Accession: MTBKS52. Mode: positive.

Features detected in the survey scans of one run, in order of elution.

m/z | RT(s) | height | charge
731.705 | 1031 | 2.8e1 | -
490.427 | 1031 | 2.6e1 | -
456.443 | 1031 | 2.2e1 | -
107.963 | 1031 | 1.7e1 | -
581.564 | 1031 | 7.4e1 | -
659.604 | 1031 | 6.7e1 | -
668.616 | 1031 | 6.5e1 | -
601.528 | 1031 | 6.1e1 | -
685.630 | 1031 | 3.6e1 | -
721.723 | 1031 | 2.6e1 | -
560.497 | 1032 | 7.9e1 | -
441.294 | 1032 | 7.9e1 | 1
669.599 | 1032 | 4.9e1 | -
587.504 | 1032 | 4.8e1 | -
605.875 | 1032 | 3.2e1 | -
484.473 | 1032 | 3.0e1 | -
726.661 | 1032 | 2.8e1 | -
495.451 | 1032 | 2.4e1 | -
809.841 | 1032 | 2.0e1 | -
637.625 | 1032 | 7.7e1 | -
670.600 | 1032 | 7.0e1 | -
553.534 | 1032 | 6.7e1 | -
702.667 | 1032 | 6.6e1 | -
643.575 | 1032 | 6.2e1 | -
584.579 | 1032 | 5.8e1 | -
589.523 | 1032 | 5.8e1 | -
770.821 | 1032 | 5.7e1 | -
558.486 | 1032 | 5.0e1 | -
518.452 | 1032 | 4.6e1 | -
683.601 | 1032 | 4.2e1 | -
628.562 | 1033 | 7.4e1 | -
623.614 | 1033 | 7.1e1 | -
665.658 | 1033 | 6.0e1 | -
575.502 | 1033 | 5.9e1 | -
506.456 | 1033 | 4.3e1 | -
612.633 | 1033 | 3.7e1 | -
713.649 | 1033 | 3.6e1 | -
443.322 | 1033 | 3.6e1 | -
401.923 | 1033 | 2.8e1 | -
490.414 | 1033 | 2.3e1 | -
686.647 | 1033 | 7.6e1 | -
531.377 | 1033 | 5.7e1 | -
671.601 | 1033 | 5.6e1 | -
627.545 | 1033 | 5.3e1 | -
547.474 | 1033 | 4.4e1 | -
938.741 | 1033 | 2.5e1 | -
566.870 | 1034 | 7.3e1 | -
498.889 | 1034 | 6.2e1 | -
677.663 | 1034 | 5.3e1 | -
744.714 | 1034 | 4.2e1 | -
146.979 | 1034 | 4.2e1 | -
530.832 | 1034 | 2.2e1 | -
787.802 | 1034 | 1.9e1 | -
834.702 | 1034 | 1.9e1 | -
614.546 | 1035 | 6.8e1 | -
522.488 | 1035 | 6.6e1 | -
659.596 | 1035 | 6.4e1 | -
413.262 | 1035 | 6.0e1 | -
684.632 | 1035 | 5.4e1 | -
654.565 | 1035 | 4.5e1 | -
766.714 | 1035 | 2.2e1 | -
101.066 | 1035 | 8.2e1 | -
686.637 | 1035 | 7.2e1 | -
525.500 | 1035 | 5.0e1 | -
708.707 | 1035 | 4.4e1 | -
504.443 | 1035 | 2.3e1 | -
672.615 | 1036 | 8.2e1 | -
702.840 | 1036 | 5.4e1 | -
443.317 | 1036 | 5.2e1 | -
687.630 | 1036 | 4.7e1 | -
697.615 | 1036 | 4.3e1 | -
736.521 | 1036 | 7.5e1 | -
413.253 | 1036 | 6.8e1 | -
700.649 | 1036 | 6.7e1 | -
753.404 | 1036 | 6.7e1 | -
701.395 | 1036 | 6.3e1 | -
157.079 | 1036 | 5.5e1 | -
718.706 | 1036 | 5.1e1 | -
569.557 | 1036 | 4.9e1 | -
712.641 | 1036 | 4.8e1 | -
1083.761 | 1036 | 4.8e1 | -
1348.856 | 1036 | 4.6e1 | -
778.530 | 1036 | 3.3e1 | -
486.485 | 1036 | 2.7e1 | -
543.435 | 1036 | 2.2e1 | -
493.439 | 1036 | 1.7e1 | -
609.590 | 1037 | 8.4e1 | -
747.500 | 1037 | 8.2e1 | 1
524.499 | 1037 | 7.4e1 | -
583.572 | 1037 | 5.9e1 | -
681.460 | 1037 | 5.3e1 | -
570.566 | 1037 | 5.0e1 | -
802.765 | 1037 | 4.4e1 | -
1347.835 | 1037 | 4.1e1 | -
571.477 | 1037 | 3.7e1 | -
877.824 | 1037 | 2.3e1 | -
487.349 | 1037 | 5.0e1 | -
694.703 | 1037 | 3.6e1 | -
469.915 | 1037 | 3.5e1 | -
498.488 | 1037 | 3.4e1 | -
